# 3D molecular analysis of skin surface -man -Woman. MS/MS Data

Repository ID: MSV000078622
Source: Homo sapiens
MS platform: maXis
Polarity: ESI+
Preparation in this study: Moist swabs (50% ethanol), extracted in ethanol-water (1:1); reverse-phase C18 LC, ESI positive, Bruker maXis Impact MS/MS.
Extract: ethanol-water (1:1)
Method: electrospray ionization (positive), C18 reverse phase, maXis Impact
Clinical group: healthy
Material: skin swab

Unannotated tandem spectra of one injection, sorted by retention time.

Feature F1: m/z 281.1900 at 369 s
97.961 = 610,
99.045 = 777,
117.881 = 518,
123.084 = 832,
123.117 = 906,
125.062 = 795,
130.060 = 610,
141.137 = 888,
151.156 = 647,
153.127 = 777,
166.051 = 444,
170.050 = 203,
176.859 = 999,
193.167 = 666,
219.209 = 351,
241.116 = 962,
247.202 = 740,
247.226 = 425,
250.063 = 980,
255.919 = 703,
255.954 = 684,
279.181 = 462

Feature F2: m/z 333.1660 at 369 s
145.103 = 546,
148.089 = 796,
182.837 = 811,
187.857 = 780,
190.087 = 796,
192.169 = 577,
249.123 = 999,
258.053 = 265,
273.261 = 702,
290.147 = 733,
293.185 = 390,
331.185 = 515,
331.227 = 437

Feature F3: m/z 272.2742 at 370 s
111.119 = 980,
115.081 = 744,
118.020 = 999,
127.117 = 647,
135.002 = 901,
140.014 = 666,
155.106 = 647,
175.151 = 705,
211.141 = 921,
217.193 = 451,
228.968 = 744,
239.087 = 803,
251.955 = 685,
253.223 = 862,
270.317 = 783

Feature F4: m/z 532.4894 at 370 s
146.095 = 999,
160.082 = 847,
210.930 = 711,
213.164 = 694,
227.063 = 745,
235.097 = 864,
294.314 = 812,
305.150 = 779,
322.343 = 830,
338.338 = 864,
343.222 = 762,
365.137 = 779,
377.105 = 982,
384.858 = 779,
388.247 = 779,
414.242 = 745,
425.308 = 728,
428.330 = 711,
472.306 = 830,
528.993 = 779,
529.263 = 711,
530.367 = 745

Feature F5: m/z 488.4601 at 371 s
102.094 = 632,
132.106 = 646,
133.110 = 940,
137.109 = 617,
200.115 = 749,
236.984 = 793,
337.111 = 735,
338.347 = 779,
340.360 = 632,
343.181 = 690,
374.921 = 764,
377.202 = 646,
382.366 = 999,
390.009 = 690,
412.232 = 661,
419.166 = 661,
423.025 = 676,
429.327 = 646,
469.148 = 852,
486.282 = 823,
486.384 = 881,
486.781 = 735

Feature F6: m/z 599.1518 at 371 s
95.052 = 435,
117.992 = 396,
121.011 = 495,
129.068 = 435,
139.078 = 396,
173.139 = 445,
191.131 = 435,
197.019 = 435,
199.153 = 633,
285.152 = 544,
305.181 = 534,
313.208 = 514,
343.875 = 416,
347.995 = 396,
373.366 = 435,
429.265 = 465,
429.768 = 504,
454.327 = 396,
455.006 = 405,
507.291 = 495,
578.141 = 999,
597.338 = 416

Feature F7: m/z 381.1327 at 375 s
95.092 = 508,
147.071 = 932,
169.161 = 863,
189.127 = 779,
195.035 = 932,
201.158 = 474,
250.094 = 678,
295.267 = 728,
306.172 = 999,
319.277 = 592,
320.249 = 508,
321.264 = 542,
339.134 = 846,
349.696 = 846,
358.199 = 661,
363.450 = 644,
366.236 = 728,
372.197 = 474,
379.125 = 440,
379.183 = 932,
379.243 = 694,
379.284 = 592

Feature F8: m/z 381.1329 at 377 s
81.050 = 777,
161.129 = 729,
202.931 = 301,
221.806 = 650,
264.218 = 492,
267.160 = 714,
268.078 = 857,
269.239 = 492,
292.191 = 492,
312.940 = 714,
321.221 = 396,
322.210 = 634,
333.278 = 428,
337.194 = 697,
341.212 = 586,
349.191 = 825,
350.199 = 872,
351.243 = 618,
357.156 = 666,
379.212 = 999,
379.295 = 761

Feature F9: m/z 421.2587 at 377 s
144.895 = 92,
209.121 = 92,
239.047 = 115,
245.196 = 95,
298.979 = 95,
315.176 = 100,
320.305 = 125,
321.143 = 90,
325.695 = 100,
330.978 = 87,
341.268 = 999,
342.270 = 387,
343.268 = 197,
344.281 = 87,
365.132 = 182,
373.927 = 100,
379.733 = 145,
381.177 = 95,
383.298 = 110,
414.793 = 92,
418.392 = 105,
419.275 = 90

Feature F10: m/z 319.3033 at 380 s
111.112 = 326,
113.093 = 246,
136.955 = 333,
156.096 = 333,
165.075 = 87,
219.223 = 116,
237.100 = 261,
248.295 = 36,
289.292 = 217,
305.740 = 188,
317.082 = 304,
317.111 = 261,
317.136 = 304,
317.206 = 999,
317.242 = 319

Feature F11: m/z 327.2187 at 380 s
110.101 = 573,
121.009 = 506,
137.095 = 733,
139.997 = 399,
155.827 = 613,
195.046 = 479,
201.126 = 626,
213.097 = 546,
226.804 = 519,
233.090 = 466,
235.210 = 493,
268.186 = 626,
268.299 = 386,
285.275 = 599,
306.151 = 479,
307.241 = 426,
308.236 = 453,
309.083 = 453,
310.305 = 413,
311.313 = 773,
325.208 = 386,
325.315 = 999

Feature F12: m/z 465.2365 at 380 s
147.996 = 128,
171.102 = 157,
201.026 = 125,
215.062 = 157,
249.119 = 195,
258.993 = 128,
300.070 = 142,
321.121 = 139,
323.139 = 125,
334.149 = 128,
365.145 = 290,
383.152 = 131,
385.290 = 999,
386.298 = 160,
387.295 = 128,
424.163 = 134,
424.185 = 224,
425.196 = 131,
442.195 = 244,
443.200 = 232,
457.270 = 136,
463.268 = 139

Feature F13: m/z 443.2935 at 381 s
95.108 = 81,
133.084 = 104,
139.073 = 94,
195.125 = 304,
213.987 = 106,
222.970 = 102,
241.140 = 113,
247.157 = 92,
279.021 = 81,
297.305 = 90,
299.192 = 81,
319.287 = 190,
324.360 = 94,
353.192 = 83,
362.664 = 85,
363.142 = 94,
363.310 = 999,
364.313 = 269,
383.157 = 102,
397.674 = 102,
441.200 = 81,
441.275 = 90

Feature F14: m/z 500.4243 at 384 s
109.104 = 581,
160.135 = 641,
173.079 = 581,
186.844 = 895,
233.115 = 939,
237.152 = 671,
245.134 = 611,
297.099 = 716,
297.219 = 626,
311.256 = 701,
323.250 = 626,
343.258 = 626,
353.211 = 626,
365.143 = 775,
371.157 = 671,
383.161 = 775,
395.233 = 731,
397.151 = 686,
402.120 = 939,
497.331 = 596,
498.356 = 641,
498.789 = 999

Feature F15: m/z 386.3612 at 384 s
113.077 = 369,
114.056 = 396,
120.106 = 378,
129.054 = 342,
202.022 = 315,
254.237 = 342,
267.230 = 657,
271.169 = 333,
282.283 = 999,
284.268 = 504,
310.319 = 630,
311.316 = 549,
325.243 = 360,
329.213 = 432,
343.333 = 999,
344.327 = 324,
344.358 = 360,
344.387 = 378,
382.250 = 477,
384.200 = 450,
384.303 = 360,
384.339 = 387

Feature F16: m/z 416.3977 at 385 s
80.887 = 56,
104.113 = 65,
111.083 = 58,
127.153 = 50,
135.168 = 59,
147.987 = 51,
175.873 = 50,
249.138 = 50,
270.746 = 50,
281.159 = 58,
290.818 = 69,
296.864 = 53,
297.079 = 55,
297.279 = 999,
298.284 = 283,
313.137 = 51,
333.138 = 55,
334.324 = 57,
351.179 = 70,
370.674 = 54,
414.363 = 105,
414.394 = 65

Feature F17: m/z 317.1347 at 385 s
110.953 = 533,
231.023 = 666,
265.075 = 613,
274.037 = 573,
274.163 = 599,
283.168 = 373,
288.092 = 599,
292.102 = 346,
298.253 = 426,
301.143 = 320,
301.212 = 666,
315.049 = 466,
315.181 = 999,
315.229 = 453

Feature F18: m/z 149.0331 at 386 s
99.874 = 536,
105.951 = 999,
120.082 = 594,
123.964 = 681,
130.010 = 478,
133.959 = 710,
142.122 = 507,
146.085 = 579,
146.846 = 724,
147.093 = 681

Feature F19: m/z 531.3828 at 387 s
143.092 = 436,
167.104 = 417,
187.113 = 582,
285.299 = 388,
301.185 = 427,
310.158 = 398,
357.069 = 407,
358.309 = 398,
371.244 = 407,
390.071 = 427,
401.178 = 553,
401.329 = 398,
411.104 = 553,
415.274 = 456,
419.654 = 504,
428.312 = 427,
445.222 = 456,
491.295 = 398,
529.309 = 999,
529.354 = 689,
529.452 = 669,
529.820 = 427

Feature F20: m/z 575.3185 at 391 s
101.027 = 650,
163.070 = 558,
221.072 = 522,
259.208 = 546,
280.226 = 546,
292.140 = 581,
298.247 = 534,
301.275 = 534,
335.253 = 604,
363.135 = 558,
385.960 = 511,
419.818 = 627,
427.322 = 546,
455.328 = 906,
464.311 = 592,
471.332 = 999,
527.721 = 836,
542.331 = 534,
549.823 = 522,
555.277 = 604,
572.417 = 558,
572.764 = 720

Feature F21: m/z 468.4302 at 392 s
166.850 = 789,
189.117 = 789,
255.012 = 951,
255.976 = 725,
339.197 = 661,
355.087 = 693,
381.259 = 870,
390.225 = 757,
403.410 = 773,
408.482 = 709,
426.207 = 854,
428.330 = 773,
430.466 = 661,
447.249 = 629,
449.774 = 999,
450.331 = 677,
453.407 = 629,
455.247 = 757,
458.254 = 629,
465.826 = 725,
466.378 = 741,
466.409 = 725

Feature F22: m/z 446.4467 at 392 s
132.103 = 315,
146.117 = 308,
159.117 = 356,
169.886 = 287,
188.108 = 376,
207.100 = 322,
234.887 = 329,
256.980 = 315,
323.294 = 287,
335.159 = 349,
340.362 = 999,
347.237 = 329,
360.867 = 335,
365.149 = 363,
369.266 = 315,
383.158 = 424,
384.383 = 315,
387.134 = 294,
403.138 = 322,
443.218 = 294,
444.362 = 315,
444.399 = 541

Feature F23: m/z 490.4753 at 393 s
155.113 = 477,
169.101 = 369,
221.161 = 361,
236.993 = 331,
308.035 = 377,
308.332 = 331,
352.807 = 338,
357.243 = 346,
365.145 = 999,
366.149 = 530,
391.114 = 431,
398.191 = 469,
401.158 = 484,
419.174 = 338,
424.183 = 807,
429.933 = 338,
472.351 = 354,
487.242 = 354,
487.298 = 377,
487.352 = 431,
488.314 = 431,
488.392 = 623

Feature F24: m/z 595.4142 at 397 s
124.113 = 359,
166.087 = 453,
186.083 = 359,
229.215 = 468,
238.232 = 359,
243.113 = 367,
254.139 = 484,
259.118 = 351,
285.289 = 375,
293.215 = 367,
301.181 = 398,
332.275 = 359,
362.187 = 570,
381.772 = 359,
390.889 = 390,
396.235 = 383,
461.262 = 414,
483.274 = 375,
502.866 = 414,
517.312 = 375,
593.323 = 999,
593.855 = 359

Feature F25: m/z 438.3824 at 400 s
105.069 = 696,
111.039 = 874,
116.073 = 696,
125.097 = 928,
132.110 = 821,
166.092 = 749,
182.969 = 821,
199.097 = 945,
215.176 = 928,
250.186 = 856,
259.926 = 696,
287.144 = 999,
313.250 = 749,
315.183 = 892,
325.229 = 678,
345.193 = 785,
356.278 = 856,
377.178 = 732,
379.187 = 749,
392.240 = 767,
402.271 = 821,
404.326 = 803

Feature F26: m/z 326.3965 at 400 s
105.047 = 963,
110.980 = 856,
139.986 = 928,
166.167 = 625,
199.103 = 821,
201.039 = 678,
208.135 = 803,
211.112 = 839,
211.138 = 749,
212.197 = 642,
214.176 = 785,
220.998 = 749,
221.146 = 821,
229.049 = 642,
238.223 = 821,
252.723 = 714,
262.848 = 625,
281.243 = 785,
285.292 = 785,
299.278 = 928,
307.720 = 981,
310.316 = 999

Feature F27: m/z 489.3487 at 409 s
93.073 = 100,
126.138 = 67,
182.027 = 71,
213.155 = 67,
219.141 = 84,
223.056 = 71,
243.169 = 79,
249.094 = 88,
253.121 = 79,
281.239 = 78,
299.233 = 86,
365.197 = 88,
366.190 = 95,
385.170 = 71,
403.290 = 69,
408.168 = 78,
417.167 = 79,
445.272 = 71,
449.170 = 74,
462.781 = 69,
485.341 = 69,
487.359 = 999

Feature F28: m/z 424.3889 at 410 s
95.026 = 179,
116.842 = 184,
195.126 = 192,
199.049 = 158,
211.172 = 166,
239.152 = 222,
240.146 = 192,
244.175 = 260,
252.163 = 162,
257.046 = 158,
290.241 = 179,
324.328 = 166,
351.175 = 230,
363.304 = 465,
364.337 = 209,
382.238 = 205,
383.181 = 594,
384.174 = 162,
385.178 = 256,
407.338 = 999,
408.340 = 171,
409.338 = 218

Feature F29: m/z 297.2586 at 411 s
84.916 = 638,
112.035 = 586,
141.126 = 862,
164.904 = 603,
167.869 = 672,
188.933 = 896,
192.881 = 706,
195.143 = 827,
207.189 = 689,
207.214 = 689,
221.193 = 931,
232.953 = 638,
233.221 = 724,
235.194 = 603,
245.224 = 999,
249.795 = 638,
254.262 = 706,
254.920 = 724,
257.238 = 879,
258.248 = 724,
279.237 = 724,
288.281 = 689

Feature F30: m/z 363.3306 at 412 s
94.954 = 275,
98.108 = 268,
113.135 = 335,
133.091 = 329,
134.089 = 275,
186.123 = 268,
195.119 = 771,
196.133 = 255,
240.269 = 268,
257.249 = 255,
275.201 = 302,
281.243 = 644,
281.754 = 268,
282.245 = 563,
291.816 = 329,
297.367 = 349,
316.190 = 329,
323.179 = 295,
341.218 = 315,
361.135 = 275,
361.232 = 443,
361.366 = 999

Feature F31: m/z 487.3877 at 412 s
125.104 = 605,
144.074 = 757,
147.085 = 666,
153.099 = 817,
159.114 = 711,
175.069 = 651,
257.219 = 590,
287.704 = 999,
294.105 = 605,
298.676 = 635,
310.287 = 832,
314.205 = 817,
365.109 = 605,
387.196 = 666,
397.202 = 605,
402.155 = 575,
425.326 = 621,
462.271 = 984,
467.394 = 711,
471.343 = 787,
474.182 = 575,
477.268 = 711

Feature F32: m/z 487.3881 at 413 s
110.957 = 555,
195.116 = 583,
198.239 = 597,
223.020 = 735,
234.911 = 680,
246.051 = 680,
254.155 = 624,
255.085 = 624,
287.792 = 555,
290.123 = 749,
317.867 = 624,
325.203 = 569,
371.330 = 583,
395.237 = 708,
422.243 = 652,
445.516 = 583,
468.229 = 638,
484.771 = 583,
485.243 = 583,
485.330 = 999,
485.442 = 597,
485.779 = 597

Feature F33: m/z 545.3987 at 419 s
136.827 = 494,
251.156 = 640,
257.053 = 494,
307.200 = 483,
312.271 = 584,
319.198 = 460,
329.205 = 741,
341.241 = 472,
357.261 = 606,
371.217 = 999,
374.034 = 494,
383.223 = 516,
394.209 = 561,
435.293 = 472,
452.220 = 483,
454.347 = 528,
462.280 = 472,
465.387 = 763,
524.429 = 505,
534.691 = 505,
537.756 = 662,
542.304 = 494

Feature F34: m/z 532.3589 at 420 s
117.096 = 242,
132.099 = 318,
166.097 = 364,
195.138 = 277,
245.081 = 242,
246.113 = 300,
261.140 = 242,
311.292 = 999,
312.307 = 289,
319.931 = 289,
414.265 = 266,
416.273 = 289,
443.330 = 254,
453.283 = 300,
453.334 = 260,
455.281 = 369,
474.078 = 271,
525.432 = 254,
529.336 = 445,
529.820 = 289,
530.677 = 260,
530.819 = 277

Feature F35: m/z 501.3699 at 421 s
97.092 = 177,
150.103 = 198,
188.143 = 152,
209.085 = 201,
227.128 = 169,
245.137 = 201,
246.179 = 177,
255.241 = 180,
273.764 = 177,
273.985 = 180,
280.166 = 155,
313.303 = 159,
327.281 = 187,
357.269 = 184,
360.791 = 166,
385.194 = 194,
417.240 = 177,
477.216 = 187,
498.361 = 155,
499.103 = 177,
499.306 = 282,
499.374 = 999

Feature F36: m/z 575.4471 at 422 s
142.122 = 525,
200.856 = 576,
226.095 = 563,
229.112 = 512,
246.138 = 525,
261.115 = 730,
277.179 = 551,
311.254 = 563,
315.176 = 820,
329.188 = 538,
332.802 = 512,
336.212 = 538,
338.189 = 641,
351.190 = 512,
357.183 = 717,
392.260 = 563,
457.364 = 602,
457.496 = 563,
500.157 = 730,
557.718 = 641,
572.406 = 538,
573.355 = 999

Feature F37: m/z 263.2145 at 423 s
121.066 = 356,
153.092 = 220,
186.110 = 318,
200.104 = 265,
202.872 = 379,
223.098 = 318,
241.103 = 386,
245.234 = 265,
261.133 = 999,
261.176 = 250

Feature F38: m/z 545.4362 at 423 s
125.998 = 622,
137.949 = 609,
158.906 = 536,
188.108 = 561,
189.043 = 524,
230.098 = 585,
236.001 = 597,
285.131 = 536,
295.195 = 585,
321.211 = 561,
329.212 = 999,
361.158 = 573,
369.144 = 536,
429.260 = 597,
432.284 = 536,
504.269 = 756,
510.379 = 548,
524.652 = 634,
530.558 = 536,
542.330 = 877,
542.450 = 951,
543.326 = 780

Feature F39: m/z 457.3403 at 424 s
125.106 = 680,
127.117 = 624,
142.134 = 708,
149.132 = 569,
165.129 = 819,
189.173 = 999,
241.978 = 624,
264.742 = 597,
293.209 = 597,
305.173 = 735,
319.266 = 680,
333.175 = 680,
377.074 = 569,
388.156 = 652,
388.230 = 666,
405.739 = 694,
407.195 = 569,
446.786 = 597,
454.402 = 582,
455.244 = 721,
455.312 = 735,
455.366 = 638

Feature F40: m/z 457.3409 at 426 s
131.081 = 192,
207.134 = 169,
212.136 = 165,
243.150 = 227,
273.145 = 161,
279.167 = 177,
284.204 = 177,
311.252 = 200,
314.840 = 173,
323.232 = 192,
333.206 = 284,
352.351 = 177,
371.249 = 169,
376.004 = 173,
381.278 = 161,
392.969 = 192,
393.230 = 196,
421.376 = 181,
437.308 = 173,
439.353 = 161,
455.292 = 181,
457.348 = 999

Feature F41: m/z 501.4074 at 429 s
157.125 = 148,
187.947 = 148,
199.139 = 119,
206.110 = 145,
228.246 = 124,
273.179 = 999,
290.170 = 175,
298.274 = 127,
327.308 = 121,
344.222 = 148,
346.152 = 160,
365.136 = 133,
380.269 = 139,
427.304 = 181,
440.315 = 166,
475.362 = 121,
481.403 = 133,
486.236 = 163,
497.912 = 145,
499.258 = 130,
499.302 = 222,
499.373 = 465

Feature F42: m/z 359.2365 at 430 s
121.096 = 216,
127.084 = 290,
141.123 = 296,
145.132 = 271,
152.821 = 321,
213.184 = 296,
249.069 = 327,
255.228 = 271,
277.252 = 210,
284.862 = 308,
291.059 = 315,
318.211 = 308,
319.818 = 167,
323.222 = 191,
326.033 = 204,
339.182 = 277,
341.248 = 185,
341.282 = 210,
351.317 = 222,
356.284 = 450,
357.287 = 999,
357.315 = 321

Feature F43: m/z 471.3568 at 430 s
124.879 = 725,
133.082 = 725,
149.090 = 773,
149.132 = 644,
157.105 = 725,
175.111 = 854,
176.105 = 661,
211.146 = 693,
215.141 = 870,
239.127 = 693,
249.223 = 806,
253.210 = 709,
267.163 = 644,
315.201 = 821,
324.020 = 709,
379.725 = 644,
419.736 = 661,
425.242 = 693,
432.681 = 821,
468.432 = 693,
469.306 = 951,
469.833 = 999

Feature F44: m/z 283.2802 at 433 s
105.039 = 341,
121.096 = 999,
125.093 = 482,
130.067 = 482,
135.116 = 494,
143.109 = 435,
149.134 = 529,
156.146 = 470,
163.156 = 658,
209.225 = 423,
216.976 = 341,
219.209 = 611,
220.212 = 470,
221.217 = 611,
237.220 = 411,
240.128 = 411,
241.147 = 540,
243.930 = 470,
245.215 = 564,
265.219 = 517,
281.137 = 400,
281.210 = 447

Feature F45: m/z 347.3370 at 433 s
129.052 = 922,
133.085 = 999,
137.980 = 653,
153.092 = 845,
177.110 = 768,
191.142 = 749,
272.988 = 711,
287.094 = 711,
297.989 = 557,
299.158 = 672,
302.053 = 691,
306.190 = 845,
324.200 = 884,
327.195 = 691,
332.196 = 807,
338.153 = 192,
339.112 = 346,
340.947 = 308,
345.079 = 845,
345.150 = 903

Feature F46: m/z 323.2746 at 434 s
117.075 = 983,
137.098 = 753,
151.024 = 676,
160.135 = 538,
188.045 = 507,
192.175 = 707,
203.902 = 999,
277.084 = 307,
277.216 = 538,
285.175 = 538,
312.712 = 768,
321.172 = 599,
321.240 = 584,
321.272 = 369

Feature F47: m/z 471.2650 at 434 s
143.120 = 611,
185.082 = 555,
185.115 = 569,
213.178 = 749,
267.189 = 999,
269.004 = 611,
292.174 = 569,
316.222 = 874,
331.224 = 680,
351.295 = 555,
386.268 = 708,
391.346 = 583,
397.254 = 666,
408.321 = 624,
414.262 = 597,
427.357 = 791,
429.755 = 555,
468.370 = 611,
468.399 = 735,
468.449 = 666,
469.177 = 735,
469.282 = 569

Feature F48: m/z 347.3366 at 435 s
126.978 = 791,
138.143 = 716,
151.100 = 904,
155.185 = 923,
165.093 = 415,
166.149 = 547,
209.098 = 904,
211.010 = 94,
281.250 = 772,
285.262 = 772,
299.189 = 622,
315.176 = 999,
331.257 = 245,
345.089 = 584,
345.193 = 848,
345.232 = 886

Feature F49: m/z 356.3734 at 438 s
97.066 = 167,
115.089 = 171,
158.999 = 175,
162.016 = 160,
184.149 = 197,
199.145 = 175,
202.039 = 227,
205.177 = 219,
213.222 = 163,
235.057 = 189,
281.240 = 193,
293.175 = 178,
296.292 = 293,
297.295 = 323,
303.309 = 171,
303.334 = 152,
314.297 = 149,
318.161 = 182,
321.315 = 338,
333.336 = 171,
338.343 = 999,
339.347 = 628

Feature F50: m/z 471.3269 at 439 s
133.043 = 140,
134.090 = 103,
167.084 = 105,
177.116 = 150,
197.229 = 109,
227.125 = 90,
283.246 = 96,
316.265 = 94,
327.231 = 105,
377.221 = 86,
388.890 = 96,
390.972 = 105,
391.341 = 999,
391.405 = 117,
392.346 = 252,
393.348 = 98,
427.136 = 90,
430.263 = 94,
438.290 = 105,
467.304 = 119,
469.312 = 88,
469.377 = 98

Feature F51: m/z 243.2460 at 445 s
91.055 = 690,
101.063 = 418,
140.115 = 709,
159.137 = 454,
184.890 = 999,
241.103 = 745,
241.167 = 872

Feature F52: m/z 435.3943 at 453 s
121.098 = 269,
133.092 = 236,
134.094 = 324,
154.093 = 231,
167.197 = 302,
169.096 = 236,
177.113 = 203,
187.146 = 242,
194.127 = 264,
195.125 = 247,
196.126 = 231,
197.224 = 247,
221.128 = 264,
239.151 = 999,
265.072 = 269,
267.202 = 236,
289.015 = 220,
369.290 = 236,
370.311 = 225,
395.324 = 285,
403.142 = 225,
433.275 = 401

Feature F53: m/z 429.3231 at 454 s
110.095 = 199,
133.098 = 260,
166.090 = 222,
179.102 = 294,
210.869 = 218,
241.085 = 161,
265.156 = 194,
268.237 = 246,
272.698 = 241,
274.212 = 189,
298.222 = 208,
311.287 = 180,
340.314 = 161,
370.196 = 208,
373.261 = 194,
378.315 = 204,
414.302 = 393,
426.291 = 218,
427.133 = 241,
427.249 = 199,
427.294 = 786,
427.343 = 999

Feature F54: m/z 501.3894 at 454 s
145.024 = 926,
171.097 = 745,
183.025 = 762,
195.191 = 872,
213.082 = 799,
259.234 = 799,
279.267 = 817,
283.276 = 817,
291.164 = 999,
345.215 = 781,
370.291 = 781,
377.217 = 908,
386.300 = 745,
391.350 = 872,
419.234 = 817,
439.021 = 781,
441.200 = 745,
481.228 = 981,
483.361 = 762,
498.890 = 817,
499.385 = 999,
499.754 = 853

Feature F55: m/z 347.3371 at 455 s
95.086 = 225,
132.997 = 279,
133.085 = 349,
141.160 = 395,
143.881 = 240,
151.096 = 720,
152.099 = 318,
152.150 = 302,
181.121 = 302,
220.120 = 403,
225.066 = 325,
262.154 = 364,
281.169 = 310,
287.194 = 225,
288.931 = 356,
289.150 = 418,
305.170 = 271,
323.136 = 287,
325.200 = 248,
338.222 = 294,
345.082 = 612,
345.239 = 999

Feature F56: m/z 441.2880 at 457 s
107.086 = 483,
126.947 = 426,
137.100 = 415,
137.135 = 438,
142.939 = 471,
173.078 = 584,
191.178 = 550,
217.133 = 550,
229.115 = 673,
233.072 = 595,
261.195 = 415,
279.307 = 415,
291.199 = 449,
315.193 = 584,
381.296 = 707,
407.219 = 460,
413.391 = 438,
423.290 = 584,
426.379 = 460,
438.283 = 696,
439.237 = 516,
439.312 = 999

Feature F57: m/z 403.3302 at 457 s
153.171 = 114,
171.137 = 999,
172.139 = 141,
283.175 = 148,
283.269 = 138,
284.268 = 185,
290.200 = 172,
291.198 = 148,
295.092 = 155,
308.237 = 195,
312.366 = 185,
323.239 = 148,
335.254 = 232,
348.172 = 114,
361.181 = 114,
383.334 = 118,
385.353 = 168,
400.047 = 131,
401.051 = 138,
401.262 = 121,
401.337 = 155,
401.387 = 491

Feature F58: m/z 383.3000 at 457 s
91.057 = 156,
97.070 = 176,
101.059 = 152,
116.077 = 164,
132.103 = 207,
165.165 = 180,
187.148 = 172,
195.038 = 199,
227.086 = 152,
246.282 = 180,
250.173 = 152,
283.158 = 160,
313.207 = 176,
322.303 = 199,
326.273 = 152,
333.353 = 176,
335.256 = 207,
338.332 = 183,
357.235 = 176,
364.292 = 187,
381.199 = 183,
381.297 = 999

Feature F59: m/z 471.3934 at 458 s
148.062 = 517,
167.199 = 471,
171.113 = 678,
173.896 = 528,
211.114 = 471,
215.120 = 471,
307.200 = 505,
332.217 = 471,
335.260 = 620,
337.263 = 574,
340.175 = 562,
367.837 = 494,
411.362 = 482,
417.317 = 540,
425.344 = 517,
453.711 = 540,
458.505 = 505,
468.302 = 666,
469.292 = 999,
469.321 = 517,
469.366 = 482,
469.414 = 666

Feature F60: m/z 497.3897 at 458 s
115.964 = 196,
131.003 = 255,
147.104 = 220,
209.112 = 201,
225.042 = 215,
258.184 = 255,
287.157 = 264,
348.755 = 264,
351.082 = 255,
377.150 = 225,
380.008 = 230,
381.275 = 999,
382.283 = 539,
414.261 = 255,
423.280 = 274,
435.346 = 250,
438.204 = 225,
439.319 = 710,
440.320 = 338,
459.455 = 220,
494.318 = 255,
495.327 = 421

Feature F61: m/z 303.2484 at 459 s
205.146 = 999,
223.100 = 856,
225.048 = 571,
285.282 = 482,
292.061 = 500,
301.137 = 803

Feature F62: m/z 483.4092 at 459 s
157.122 = 320,
177.097 = 339,
190.125 = 302,
211.132 = 276,
239.234 = 327,
261.185 = 320,
265.866 = 251,
281.109 = 258,
281.253 = 258,
289.309 = 239,
311.192 = 258,
336.182 = 276,
360.163 = 270,
366.186 = 333,
419.242 = 264,
440.126 = 283,
440.832 = 264,
455.331 = 239,
480.363 = 289,
481.332 = 496,
481.363 = 999,
481.827 = 735

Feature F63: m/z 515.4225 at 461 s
129.878 = 168,
163.947 = 172,
173.097 = 165,
175.103 = 165,
181.987 = 172,
245.109 = 168,
248.241 = 172,
313.285 = 196,
339.233 = 189,
353.246 = 266,
354.256 = 284,
355.266 = 277,
365.874 = 182,
367.803 = 210,
372.262 = 182,
397.271 = 165,
455.312 = 445,
459.102 = 165,
473.312 = 165,
509.799 = 231,
512.348 = 263,
513.354 = 999
